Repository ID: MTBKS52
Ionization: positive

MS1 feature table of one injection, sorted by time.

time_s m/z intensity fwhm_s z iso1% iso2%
678 100.510 2.9e1 5 - - -
678 113.023 1.3e1 4 - - -
678 141.003 1.2e1 5 - - -
678 535.213 1.0e1 4 - - -
678 602.265 1.4e1 5 - - -
678 293.225 1.2e1 4 - - -
678 545.780 8.9e0 3 - - -
679 261.228 3.8e1 3 - - -
679 440.267 8.1e0 5 - - -
679 482.335 2.6e1 3 - - -
679 334.253 2.4e1 2 - - -
679 992.615 1.6e1 7 - - -
679 392.191 1.2e1 9 - - -
679 533.373 9.1e0 4 - - -
679 158.008 8.1e0 7 - - -
680 634.231 2.5e1 6 - - -
680 128.960 2.1e1 12 - - -
680 452.251 5.2e1 6 - - -
680 130.970 1.4e1 4 - - -
680 453.248 1.3e1 6 - - -
680 111.987 1.1e1 4 - - -
681 497.318 4.7e1 6 - - -
681 288.640 2.3e1 7 - - -
681 482.331 3.2e1 3 - - -
681 240.114 2.5e1 5 - - -
681 546.798 1.2e1 8 - - -
682 139.996 3.0e1 5 - - -
682 524.312 2.7e1 8 - - -
682 240.104 1.6e1 6 - - -
682 1039.686 1.1e1 4 - - -
682 696.407 1.0e1 6 - - -
682 571.224 8.3e0 4 - - -
682 639.208 1.5e1 3 - - -
682 701.382 1.4e1 2 - - -
682 567.245 9.1e0 5 - - -
683 561.282 5.7e1 3 - - -
683 488.259 5.3e1 9 - - -
683 412.218 2.9e1 7 - - -
683 287.634 2.8e1 5 - - -
683 558.192 2.2e1 5 - - -
683 547.389 1.6e1 4 - - -
683 506.265 1.3e1 5 - - -
683 184.079 1.1e1 5 - - -
683 520.062 1.0e1 4 - - -
683 334.255 2.9e1 2 - - -
683 634.202 2.3e1 5 - - -
683 293.226 1.7e1 4 - - -
683 1026.588 1.6e1 8 - - -
683 535.228 1.2e1 7 - - -
683 241.206 9.1e0 5 - - -
684 527.259 4.2e1 7 - - -
684 413.221 1.8e1 4 - - -
684 982.570 1.6e1 4 - - -
685 560.199 2.0e1 5 - - -
685 261.228 5.0e1 7 - - -
685 568.240 3.2e1 7 - - -
685 158.013 1.1e1 3 - - -
686 111.524 2.4e1 13 - - -
686 334.260 2.7e1 5 - - -
686 139.996 2.6e1 4 - - -
686 571.250 1.5e1 4 - - -
686 1027.565 1.0e1 4 - - -
687 538.311 5.0e1 6 - - -
687 581.298 2.0e1 4 - - -
687 467.126 9.1e0 3 - - -
687 241.199 8.1e0 3 - - -
688 158.969 2.9e1 3 - - -
688 992.600 1.5e1 8 - - -
688 141.001 1.2e1 5 - - -
688 460.298 3.1e1 5 - - -
688 1051.620 1.5e1 4 - - -
688 130.969 1.2e1 4 - - -
688 674.188 9.3e0 4 - - -
689 143.966 2.4e1 22 - - -
690 472.261 1.2e1 3 - - -
690 101.074 1.2e1 13 - - -
690 184.992 2.3e1 14 - - -
690 287.139 1.4e1 7 - - -
690 540.253 1.1e1 9 - - -
691 113.019 1.6e1 14 - - -
691 635.212 3.5e1 13 - - -
691 139.990 2.8e1 5 - - -
691 558.179 2.2e1 4 - - -
691 506.295 1.9e1 4 - - -
691 461.286 1.3e1 4 - - -
691 526.297 1.1e1 3 - - -
692 336.275 5.4e1 4 - - -
692 542.336 2.4e1 6 - - -
692 984.585 1.5e1 4 - - -
693 403.170 1.2e1 3 - - -
693 507.281 5.3e1 11 - - -
693 508.294 1.8e1 6 - - -
694 480.313 5.0e1 6 - - -
694 574.267 1.0e1 4 - - -
694 452.250 5.0e1 8 - - -
694 505.268 3.8e1 4 - - -
694 527.251 3.8e1 4 - - -
694 460.290 2.6e1 5 - - -
694 412.225 2.3e1 6 - - -
694 559.172 1.9e1 5 - - -
694 993.599 1.4e1 3 - - -
695 139.993 3.0e1 10 - - -
695 992.632 2.5e1 5 - - -
695 553.290 1.1e1 8 - - -
695 538.316 4.8e1 8 - - -
695 543.313 1.6e1 6 - - -
695 401.305 1.5e1 5 - - -
696 413.219 1.4e1 4 - - -
696 524.783 1.4e1 5 - - -
696 467.138 9.1e0 5 - - -
696 497.325 3.0e1 9 - - -
697 338.291 2.5e1 5 - - -
697 633.190 3.1e1 6 - - -
698 113.967 3.2e1 5 - - -
698 287.633 2.4e1 5 - - -
698 544.784 1.0e1 6 - - -
698 165.993 9.1e0 4 - - -
698 580.301 4.0e1 8 - - -
698 568.241 2.6e1 4 - - -
699 286.138 1.3e1 6 - - -
699 544.800 1.1e1 6 - - -
699 431.212 8.7e0 3 - - -
699 115.969 2.2e1 25 - - -
699 111.983 1.1e1 4 - - -
699 117.965 1.1e1 5 - - -
700 143.962 2.1e1 4 - - -
700 632.196 1.4e1 3 - - -
700 102.098 1.4e1 4 - - -
700 309.026 9.1e0 4 - - -
701 113.969 4.0e1 37 - - -
701 101.078 1.1e1 3 - - -
702 354.282 5.7e1 3 - - -
702 112.519 2.0e1 4 - - -
702 286.133 9.7e0 4 - - -
702 569.256 2.2e1 6 - - -
702 306.292 1.0e1 5 - - -
703 184.991 3.3e1 4 - - -
703 112.525 1.6e1 3 - - -
703 243.215 1.3e1 5 - - -
704 523.301 3.9e1 5 - - -
704 335.166 1.5e1 4 - - -
704 508.298 8.1e0 4 - - -
705 471.266 1.5e1 3 - - -
706 128.961 2.0e1 11 - - -
706 130.975 1.1e1 10 - - -
706 158.010 1.6e1 4 - - -
706 111.987 1.1e1 4 - - -
708 651.224 1.0e1 4 - - -
708 100.015 1.0e1 6 - - -
709 113.966 3.7e1 5 - - -
710 158.971 2.7e1 6 - - -
710 253.062 1.2e1 4 - - -
710 523.295 3.7e1 7 - - -
711 112.521 1.9e1 14 - - -
711 520.356 1.2e1 4 - - -
712 660.490 1.1e1 3 - - -
713 423.347 1.8e1 3 - - -
713 100.014 1.1e1 7 - - -
714 110.022 3.6e1 32 - - -
714 111.982 1.7e1 3 - - -
714 155.017 1.3e1 5 - - -
714 102.094 9.1e0 6 - - -
714 142.973 8.1e0 4 - - -
714 184.994 4.0e1 6 - - -
715 445.319 3.8e1 3 - - -
715 572.438 2.6e1 5 - - -
715 529.428 1.6e1 3 - - -
716 141.007 9.1e0 3 - - -
716 139.996 4.4e1 5 - - -
716 542.435 2.1e1 10 - - -
716 425.369 1.7e1 4 - - -
717 101.075 1.5e1 13 - - -
717 113.019 1.9e1 5 - - -
717 367.326 1.4e1 3 - - -
717 100.968 8.1e0 3 - - -
718 279.108 1.1e1 4 - - -
718 110.528 8.1e0 3 - - -
719 572.457 4.6e1 3 - - -
719 113.969 4.2e1 25 - - -
719 371.290 2.7e1 5 - - -
719 438.385 1.5e1 4 - - -
719 111.524 3.2e1 27 - - -
719 586.463 1.7e1 4 - - -
719 511.406 1.6e1 3 - - -
719 434.238 1.5e1 8 - - -
720 499.414 1.8e1 6 - - -
720 101.017 1.0e1 6 - - -
721 184.995 3.0e1 8 - - -
721 110.024 2.9e1 16 - - -
721 117.963 1.2e1 4 - - -
722 402.305 4.3e1 6 - - -
722 547.393 1.0e1 7 - - -
722 352.319 3.2e1 7 - - -
723 110.021 3.3e1 7 - - -
723 437.354 2.3e1 6 - - -
723 243.896 1.5e1 8 - - -
723 579.303 5.7e1 19 - - -
723 411.364 3.2e1 6 - - -
724 467.369 4.5e1 10 - - -
724 425.377 3.1e1 9 - - -
724 158.010 9.5e0 4 - - -
725 367.330 2.9e1 4 - - -
725 446.324 2.8e1 13 - - -
726 441.371 5.1e1 10 - - -
726 459.336 3.7e1 15 - - -
726 499.425 2.4e1 4 - - -
726 542.438 2.2e1 5 - - -
726 292.267 1.7e1 10 - - -
726 456.298 1.6e1 6 - - -
726 107.075 8.5e0 6 - - -
726 359.261 9.8e0 5 - - -
727 397.346 3.3e1 6 - - -
727 156.996 1.5e1 4 - - -
727 112.971 1.2e1 8 - - -
728 485.391 3.3e1 3 - - -
728 381.350 2.9e1 9 - - -
728 469.396 2.0e1 4 - - -
728 201.017 1.1e1 6 - - -
728 130.971 1.0e1 6 - - -
728 161.107 8.7e0 5 - - -
729 349.304 5.1e1 9 - - -
730 371.286 5.5e1 6 - - -
730 433.242 2.3e1 8 - - -
730 102.098 1.5e1 3 - - -
730 145.958 1.4e1 3 - - -
730 141.963 4.7e1 6 - - -
730 184.991 3.4e1 8 - - -
731 100.513 4.3e1 6 - - -
731 128.954 1.5e1 4 - - -
731 327.259 2.9e1 11 - - -
731 436.298 1.9e1 6 - - -
731 125.974 9.1e0 4 - - -
731 203.114 9.1e0 4 - - -
732 480.323 2.2e1 8 - - -
732 503.373 1.2e1 4 - - -
732 275.639 1.0e1 4 - - -
732 395.362 9.1e0 5 - - -
733 113.019 2.4e1 4 - - -
733 595.266 1.2e1 5 - - -
733 458.372 1.1e1 6 - - -
734 154.967 1.2e1 4 - - -
734 460.337 9.1e0 4 - - -
734 110.022 3.1e1 52 - - -
734 410.347 2.0e1 5 - - -
735 158.967 3.2e1 33 - - -
735 112.521 2.3e1 26 - - -
735 158.007 9.1e0 7 - - -
735 140.999 1.8e1 5 - - -
735 276.641 1.3e1 4 - - -
736 371.289 3.8e1 2 - - -
736 524.354 2.8e1 7 - - -
736 142.997 1.2e1 5 - - -
737 297.150 1.7e1 6 - - -
737 243.898 1.5e1 10 - - -
737 507.263 1.1e1 4 - - -
737 102.094 1.1e1 2 - - -
738 327.260 2.0e1 3 - - -
738 488.359 1.9e1 3 - - -
738 415.221 1.5e1 5 - - -
738 156.997 1.0e1 6 - - -
738 139.994 5.0e1 8 - - -
738 349.308 2.8e1 4 - - -
738 241.892 1.8e1 7 - - -
738 145.960 1.7e1 6 - - -
739 143.965 3.4e1 5 - - -
739 100.015 1.6e1 18 - - -
739 600.479 1.6e1 6 - - -
740 201.010 1.2e1 3 - - -
740 507.279 9.1e0 4 - - -
741 140.963 9.1e0 3 - - -
741 154.980 2.2e1 5 - - -
742 182.981 3.3e1 3 - - -
742 512.444 1.3e1 4 - - -
742 115.972 2.8e1 4 - - -
742 561.422 1.3e1 5 - - -
742 125.973 1.0e1 8 - - -
743 165.989 1.3e1 4 - - -
743 128.958 1.6e1 10 - - -
743 101.075 1.1e1 5 - - -
744 139.994 4.9e1 7 - - -
744 141.001 2.1e1 10 - - -
744 102.513 9.4e0 3 - - -
744 154.971 1.9e1 3 - - -
744 112.967 8.1e0 4 - - -
745 113.971 3.1e1 4 - - -
745 644.522 9.3e0 5 - - -
745 354.937 8.1e0 5 - - -
745 433.243 1.7e1 6 - - -
745 125.968 1.1e1 5 - - -
746 556.455 2.9e1 4 - - -
746 141.966 5.7e1 6 - - -
747 143.962 3.6e1 8 - - -
747 224.001 1.7e1 7 - - -
747 102.094 1.1e1 6 - - -
747 143.968 3.5e1 8 - - -
748 241.894 2.1e1 10 - - -
749 112.523 2.7e1 4 - - -
749 101.071 1.4e1 3 - - -
749 112.964 1.1e1 5 - - -
750 480.321 3.9e1 8 - - -
750 524.360 2.1e1 4 - - -
750 139.997 5.3e1 5 - - -
751 137.970 1.2e1 8 - - -
751 113.019 1.9e1 5 - - -
752 158.974 2.9e1 7 - - -
752 512.429 4.7e1 5 - - -
752 525.371 1.0e1 4 - - -
752 101.513 1.0e1 7 - - -
753 517.374 2.1e1 9 - - -
753 112.520 2.0e1 3 - - -
753 128.954 1.5e1 8 - - -
753 556.452 4.1e1 11 - - -
754 561.411 1.7e1 4 - - -
754 138.984 1.4e1 3 - - -
754 113.022 2.8e1 4 - - -
755 117.973 1.0e1 4 - - -
755 158.003 9.6e0 7 - - -
755 128.957 1.7e1 3 - - -
756 149.031 4.5e1 10 - - -
756 143.965 3.4e1 3 - - -
756 495.414 1.6e1 4 - - -
756 561.406 1.2e1 6 - - -
756 165.992 2.2e1 5 - - -
757 517.387 3.0e1 8 - - -
758 138.980 1.5e1 4 - - -
759 509.304 2.4e1 6 - - -
759 101.073 1.6e1 10 - - -
759 223.994 1.5e1 5 - - -
759 112.970 9.1e0 3 - - -
760 117.963 1.5e1 3 - - -
761 139.993 5.5e1 19 - - -
761 125.968 1.3e1 5 - - -
761 115.971 2.7e1 8 - - -
762 158.964 2.2e1 6 - - -
762 101.513 1.1e1 6 - - -
763 140.960 1.4e1 3 - - -
763 142.991 1.2e1 4 - - -
763 141.000 2.6e1 6 - - -
764 201.015 1.2e1 5 - - -
765 111.526 4.2e1 4 - - -
765 385.301 3.1e1 5 - - -
765 114.022 1.2e1 8 - - -
765 184.992 4.6e1 8 - - -
765 113.969 3.0e1 18 - - -
765 491.293 2.7e1 4 - - -
765 223.997 1.5e1 4 - - -
766 111.524 4.0e1 48 - - -
766 407.356 3.1e1 7 - - -
766 117.965 1.0e1 5 - - -
767 489.277 1.6e1 4 - - -
767 495.417 1.4e1 5 - - -
767 143.966 4.8e1 39 - - -
767 452.400 3.0e1 5 - - -
767 113.019 2.5e1 9 - - -
767 112.969 9.1e0 4 - - -
768 394.361 1.6e1 5 - - -
768 101.072 1.6e1 7 - - -
768 100.015 1.5e1 12 - - -
768 303.698 9.1e0 3 - - -
769 531.294 1.8e1 5 - - -
770 243.896 2.4e1 7 - - -
770 471.268 1.6e1 4 - - -
770 453.408 1.1e1 4 - - -
771 101.511 8.1e0 5 - - -
771 517.364 1.2e1 4 - - -
772 110.025 3.3e1 6 - - -
772 115.972 2.9e1 7 - - -
772 424.372 2.5e1 8 - - -
772 137.970 1.2e1 7 - - -
773 385.304 5.3e1 12 - - -
773 531.277 2.3e1 5 - - -
773 158.970 1.9e1 5 - - -
773 156.996 9.1e0 5 - - -
773 430.331 1.6e1 3 - - -
773 473.266 1.6e1 3 - - -
773 101.015 1.3e1 4 - - -
774 363.325 3.6e1 4 - - -
774 182.973 3.4e1 5 - - -
775 509.295 5.2e1 12 - - -
775 408.380 2.9e1 8 - - -
775 154.971 1.9e1 5 - - -
775 512.421 1.8e1 6 - - -
776 113.972 2.5e1 6 - - -
776 101.076 1.4e1 6 - - -
777 141.964 4.7e1 4 - - -
777 341.275 1.4e1 2 - - -
777 113.969 3.2e1 11 - - -
778 619.444 1.1e1 3 - - -
779 363.318 3.8e1 4 - - -
779 430.339 1.3e1 7 - - -
779 111.525 4.2e1 13 - - -
779 565.225 1.5e1 4 - - -
780 243.893 3.3e1 4 - - -
780 228.238 2.0e1 4 - - -
780 451.365 1.0e1 3 - - -
781 491.286 2.4e1 4 - - -
781 179.008 1.1e1 3 - - -
782 184.992 4.8e1 17 - - -
782 100.015 1.5e1 10 - - -
782 101.075 1.5e1 5 - - -
